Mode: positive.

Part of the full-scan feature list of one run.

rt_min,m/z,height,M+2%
0.09,196.168,7.6e4,-
0.31,110.008,3.4e5,-
0.31,128.019,2.3e5,-
0.31,223.990,8.6e4,-
0.31,123.039,5.1e4,14
0.31,260.010,4.9e4,-
0.31,112.005,4.2e4,-
0.32,130.085,2.1e5,-
0.32,147.111,5.3e4,-
0.33,207.051,1.5e5,-
0.33,223.026,1.2e5,-
0.33,191.077,9.3e4,-
0.33,343.029,8.5e4,-
0.33,359.002,8.1e4,-
0.33,304.894,4.2e4,-
0.33,320.869,4.0e4,-
0.33,258.900,2.0e5,-
0.33,122.924,1.8e5,-
0.33,478.837,1.5e5,-
0.33,242.926,1.1e5,-
0.33,462.866,1.1e5,-
0.33,394.878,9.6e4,-
0.33,206.886,9.4e4,-
0.33,410.851,9.3e4,-
0.33,190.911,8.9e4,-
0.33,494.813,8.4e4,24
0.33,546.827,5.7e4,-
0.33,446.889,4.5e4,-
0.33,614.816,4.2e4,-
0.33,530.852,4.0e4,-
0.34,251.029,7.9e4,-
0.35,296.066,1.2e5,-
0.35,201.933,5.2e4,-
0.35,104.106,1.0e6,-
0.35,175.119,6.3e5,-
0.35,203.054,2.9e5,-
0.35,206.055,8.4e4,-
0.36,162.113,1.4e6,-
0.36,184.074,1.1e6,1
0.36,258.110,1.7e5,-
0.36,130.048,1.6e5,-
0.36,219.047,8.6e4,-
0.36,148.060,6.0e4,-
0.36,489.117,4.0e4,-
0.37,118.086,3.8e5,-
0.37,365.107,1.8e5,2
0.37,98.983,1.7e5,-
0.37,381.082,1.1e5,7
0.37,287.246,5.2e5,-
0.38,132.077,6.4e5,-
0.38,146.117,7.9e4,-
0.38,332.097,4.0e4,-
0.38,689.214,1.1e5,5
0.38,116.069,7.9e4,-
0.38,705.190,7.4e4,11
0.38,134.116,5.4e4,-
0.39,160.132,1.4e5,-
0.39,144.101,6.1e4,-
0.40,192.159,5.7e4,-
0.41,204.123,5.9e5,-
0.43,177.957,9.6e4,-
0.52,214.919,1.1e6,-
0.52,84.959,9.6e5,-
0.52,298.044,1.2e5,-
0.52,279.096,6.4e4,-
0.55,219.020,1.3e5,-
0.55,192.159,4.0e4,-
0.55,169.037,1.9e5,-
0.55,174.995,1.4e5,-
0.56,204.125,4.3e5,-
0.57,123.058,8.7e5,-
0.57,150.059,4.2e4,-
0.58,133.033,9.1e4,-
0.59,220.999,1.1e5,-
0.60,137.049,3.0e6,-
0.60,159.030,1.8e5,-
0.60,221.002,1.2e5,-
0.60,119.036,6.0e4,-
0.60,137.320,5.3e4,-
0.68,153.041,4.3e5,-
0.68,348.070,4.5e4,3
0.75,202.180,1.7e5,-
0.81,329.028,6.9e4,-
0.83,267.059,1.3e5,-
0.85,136.076,2.1e5,-
0.85,165.054,1.7e5,-
0.85,182.081,1.4e5,-
0.85,123.044,9.4e4,-
0.85,119.051,7.7e4,-
0.85,147.044,6.5e4,1
0.99,216.053,5.0e4,-
0.99,132.102,6.4e4,-
1.02,214.918,8.2e5,-
1.02,84.959,7.8e5,-
1.02,186.923,1.8e5,-
1.02,344.878,1.6e5,-
1.02,298.043,9.7e4,-
1.02,232.928,7.9e4,-
1.02,279.095,5.0e4,-
1.44,307.045,1.2e5,-
1.45,152.058,6.3e4,-
1.45,137.047,8.2e5,-
1.46,559.150,3.6e5,3
1.46,353.040,4.1e4,-
1.46,291.070,3.9e5,-
1.52,214.918,9.5e5,-
1.52,84.959,8.8e5,-
1.52,186.923,1.9e5,-
1.52,344.877,1.8e5,-
1.52,238.885,1.1e5,-
1.52,298.043,1.0e5,-
1.52,232.929,9.5e4,-
1.52,279.095,6.2e4,-
1.53,214.090,8.6e4,-
1.75,143.998,1.2e5,-
1.77,188.068,6.4e4,-
1.90,120.082,2.2e6,-
1.90,166.086,4.6e5,1
1.90,103.055,3.6e5,-
1.90,250.038,4.7e4,-
1.90,95.050,4.2e4,-
1.93,320.096,7.8e4,-
1.96,250.093,4.4e4,-
2.01,364.873,1.0e5,-
2.02,214.918,1.0e6,-
2.02,84.959,8.5e5,-
2.02,186.923,1.9e5,-
2.02,344.878,1.9e5,-
2.02,232.929,9.7e4,-
2.02,298.043,9.0e4,-
2.02,279.095,5.6e4,-
2.02,398.197,4.2e4,-
2.10,172.073,5.2e5,-
2.10,128.046,1.1e5,-
2.13,230.141,1.1e5,-
2.13,384.115,5.3e4,2
2.22,232.154,1.4e5,-
2.24,365.213,5.1e4,-
2.24,302.195,5.0e4,-
2.26,391.229,4.0e4,-
2.30,261.130,6.7e5,1
2.30,239.149,6.0e4,-
2.30,298.097,4.1e4,5
2.33,148.113,7.2e4,-
2.33,188.071,1.2e6,1
2.33,146.060,1.6e5,-
2.33,205.097,5.2e4,-
2.33,485.359,4.7e4,-
2.34,118.065,8.4e4,-
2.39,143.996,6.5e4,-
2.40,437.261,9.2e4,-
2.44,305.158,3.3e5,-
2.44,283.175,9.0e4,-
2.44,284.185,6.6e4,-
2.49,295.576,1.1e5,-
2.50,590.137,7.6e4,17
2.53,510.583,4.8e4,-
2.54,268.154,4.6e4,-
2.56,349.183,1.7e5,-
2.56,327.200,7.2e4,3
2.56,344.227,5.2e4,-
2.62,316.212,4.0e5,2
2.66,393.208,1.4e5,2
2.66,371.228,4.6e4,3
2.67,388.253,1.0e5,3
2.67,350.114,5.2e4,-
2.67,371.224,4.6e4,3
2.75,432.280,1.4e5,2
2.75,437.235,1.2e5,-
2.78,248.223,4.2e4,-
2.84,476.305,1.2e5,4
2.84,481.261,8.6e4,3
2.88,393.204,4.3e4,-
2.91,520.332,9.4e4,-
2.91,525.286,5.9e4,-
2.97,564.358,7.0e4,-
2.97,569.313,4.0e4,-
2.98,441.181,4.3e5,33
2.98,377.185,8.8e4,27
2.98,463.164,5.0e4,30
3.04,608.385,4.7e4,5
3.08,268.190,1.1e5,-
3.12,470.761,1.2e5,-
3.16,239.088,4.5e4,-
3.23,423.171,1.3e5,32
3.40,447.171,3.6e5,29
3.40,871.349,1.5e5,75
3.40,426.672,4.5e4,-
3.41,425.190,3.8e6,53
3.41,425.396,2.8e5,27
3.41,425.561,1.0e5,28
3.41,425.667,7.8e4,-
3.45,411.172,1.7e5,31
3.55,218.212,7.4e4,-
3.60,695.883,7.2e4,-
3.60,476.908,4.4e4,-
3.62,233.077,1.7e5,-
3.70,97.990,5.4e4,-
3.71,125.986,1.8e5,-
4.03,568.755,4.3e4,-
4.04,577.559,5.7e4,-
4.04,576.576,4.1e4,-
4.04,577.363,4.0e4,-
4.05,586.365,7.4e4,-
4.05,585.375,6.0e4,-
4.05,586.165,4.8e4,-
4.05,587.357,4.2e4,-
4.05,595.369,5.4e4,-
4.05,594.380,5.0e4,-
4.05,586.564,4.0e4,-
4.06,595.170,7.9e4,-
4.06,594.180,6.6e4,-
4.06,594.969,6.0e4,-
4.06,738.219,4.2e4,-
4.06,593.981,4.1e4,-
4.06,739.457,4.0e4,-
4.06,603.977,1.0e5,-
4.06,602.986,8.0e4,-
4.06,604.177,7.6e4,-
4.06,603.775,7.2e4,-
4.06,603.187,5.9e4,-
4.06,604.971,5.6e4,-
4.06,749.223,4.7e4,-
4.06,750.462,4.4e4,-
4.07,612.783,1.0e5,-
4.07,611.791,9.4e4,-
4.07,612.981,7.9e4,-
4.07,612.581,7.7e4,-
4.07,611.993,7.5e4,-
4.07,611.589,5.3e4,-
4.07,760.230,4.7e4,-
4.07,613.575,4.4e4,-
4.07,602.784,4.3e4,-
4.07,613.183,4.2e4,-
4.07,612.986,7.3e4,-
4.07,613.775,5.8e4,-
4.07,771.231,5.1e4,-
4.07,761.468,4.7e4,-
4.07,613.976,4.4e4,-
4.08,621.588,1.2e5,-
4.08,620.598,9.7e4,-
4.08,621.385,8.1e4,-
4.08,620.797,7.8e4,-
4.08,622.578,6.7e4,-
4.08,620.395,6.0e4,-
4.08,622.782,5.0e4,-
4.08,772.473,5.0e4,-
4.08,621.986,4.6e4,-
4.08,620.995,4.3e4,-
4.08,772.726,4.0e4,-
4.08,630.393,1.3e5,-
4.08,630.592,9.3e4,-
4.08,629.603,9.0e4,-
4.08,621.792,8.5e4,-
4.08,630.189,8.3e4,-
4.08,629.202,5.8e4,-
4.08,631.586,5.6e4,-
4.08,782.241,5.4e4,-
4.08,783.482,5.3e4,-
4.08,630.794,4.7e4,-
4.09,639.199,1.3e5,-
4.09,638.206,1.1e5,-
4.09,639.396,9.4e4,-
4.09,629.398,8.7e4,-
4.09,638.998,8.0e4,-
4.09,638.009,6.2e4,-
4.09,793.249,5.7e4,-
4.09,640.392,5.4e4,-
4.09,639.600,5.1e4,-
4.09,794.488,5.0e4,-
4.09,638.608,5.0e4,-
4.09,536.494,4.6e4,-
4.09,648.003,1.2e5,-
4.09,648.203,9.3e4,-
4.09,638.411,7.5e4,-
4.09,640.191,7.1e4,-
4.09,543.006,7.0e4,-
4.09,535.669,5.8e4,-
4.09,804.255,5.7e4,-
4.09,648.404,5.0e4,-
4.09,639.990,4.9e4,-
4.09,649.198,4.9e4,-
4.09,542.186,4.2e4,-
4.10,647.012,1.1e5,-
4.10,647.211,8.3e4,-
4.10,647.804,7.9e4,-
4.10,648.997,7.2e4,-
4.10,543.177,6.6e4,-
4.10,543.836,5.9e4,-
4.10,646.809,5.9e4,-
4.10,805.496,5.8e4,-
4.10,657.208,5.2e4,-
4.10,543.666,5.0e4,-
4.10,648.798,4.9e4,-
4.10,549.527,4.9e4,-
4.10,647.412,4.6e4,-
4.10,805.244,4.1e4,-
4.10,816.254,4.0e4,-
4.10,656.809,1.2e5,-
4.10,655.819,1.1e5,-
4.10,657.009,9.7e4,-
4.10,656.019,9.1e4,-
4.10,550.345,8.2e4,-
4.10,551.172,7.5e4,23
4.10,656.607,7.2e4,-
4.10,657.803,7.1e4,-
4.10,815.263,6.4e4,-
4.10,550.180,6.4e4,-
4.10,816.502,6.0e4,-
4.10,656.218,5.0e4,-
4.10,655.616,4.9e4,-
4.10,542.835,4.4e4,-
4.10,551.006,4.3e4,-
4.11,665.616,1.2e5,-
4.11,557.684,1.1e5,-
4.11,664.625,9.9e4,-
4.11,665.814,9.9e4,-
4.11,664.825,8.2e4,-
4.11,665.417,7.7e4,-
4.11,558.512,7.3e4,-
4.11,666.609,7.3e4,-
4.11,827.508,6.4e4,-
4.11,826.265,6.2e4,-
4.11,558.342,5.7e4,-
4.11,557.030,5.3e4,-
4.11,665.026,5.1e4,-
4.11,556.854,5.0e4,-
4.11,666.014,4.9e4,-
4.11,666.408,4.7e4,-
4.11,664.419,4.7e4,-
4.11,827.260,4.2e4,-
4.12,674.419,1.1e5,-
4.12,565.020,1.0e5,-
4.12,674.620,9.8e4,-
4.12,673.431,9.0e4,-
4.12,673.623,8.2e4,-
4.12,565.848,8.2e4,-
4.12,674.218,7.7e4,-
4.12,675.412,7.1e4,-
4.12,564.195,6.7e4,-
4.12,564.854,6.7e4,-
4.12,565.684,6.6e4,-
4.12,837.274,6.3e4,-
4.12,557.515,6.1e4,-
4.12,838.515,5.5e4,-
4.12,674.823,5.4e4,-
4.12,673.224,5.0e4,-
4.12,673.827,4.9e4,-
4.12,562.183,4.8e4,-
4.12,564.032,4.6e4,-
4.12,565.357,4.4e4,-
4.12,566.678,4.3e4,-
4.12,572.359,1.3e5,-
4.12,683.226,1.1e5,-
4.12,572.192,1.0e5,-
4.12,573.191,9.8e4,-
4.12,683.423,8.5e4,-
4.12,682.232,8.5e4,-
4.12,571.536,8.5e4,-
4.12,682.435,8.1e4,-
4.12,683.023,7.3e4,-
4.12,571.702,7.1e4,-
4.12,684.217,6.6e4,-
4.12,849.519,6.2e4,-
4.12,573.017,6.1e4,-
4.12,848.281,5.7e4,-
4.12,683.623,5.5e4,-
4.12,684.416,5.4e4,-
4.12,682.030,4.7e4,-
4.12,682.637,4.6e4,-
4.12,574.015,4.4e4,-
4.12,576.189,4.3e4,-
4.12,574.181,4.2e4,-
4.13,579.695,1.5e5,-
4.13,692.028,9.6e4,-
4.13,580.523,9.5e4,-
4.13,691.037,8.6e4,-
4.13,692.230,8.3e4,-
4.13,691.240,7.4e4,-
4.13,580.040,6.6e4,-
4.13,860.527,6.2e4,-
4.13,580.356,6.0e4,-
4.13,859.288,5.6e4,-
4.13,693.224,5.6e4,-
4.13,692.426,5.4e4,-
4.13,581.185,5.1e4,-
4.13,580.197,5.0e4,-
4.13,578.701,4.9e4,-
4.13,580.859,4.5e4,-
4.13,691.435,4.1e4,-
4.13,690.835,4.1e4,-
4.13,587.040,1.4e5,-
4.13,579.863,1.1e5,-
4.13,587.862,1.1e5,-
4.13,586.207,9.6e4,-
4.13,700.835,9.4e4,-
4.13,587.694,8.3e4,-
4.13,701.035,8.0e4,-
4.13,699.843,7.3e4,-
4.13,700.043,7.0e4,-
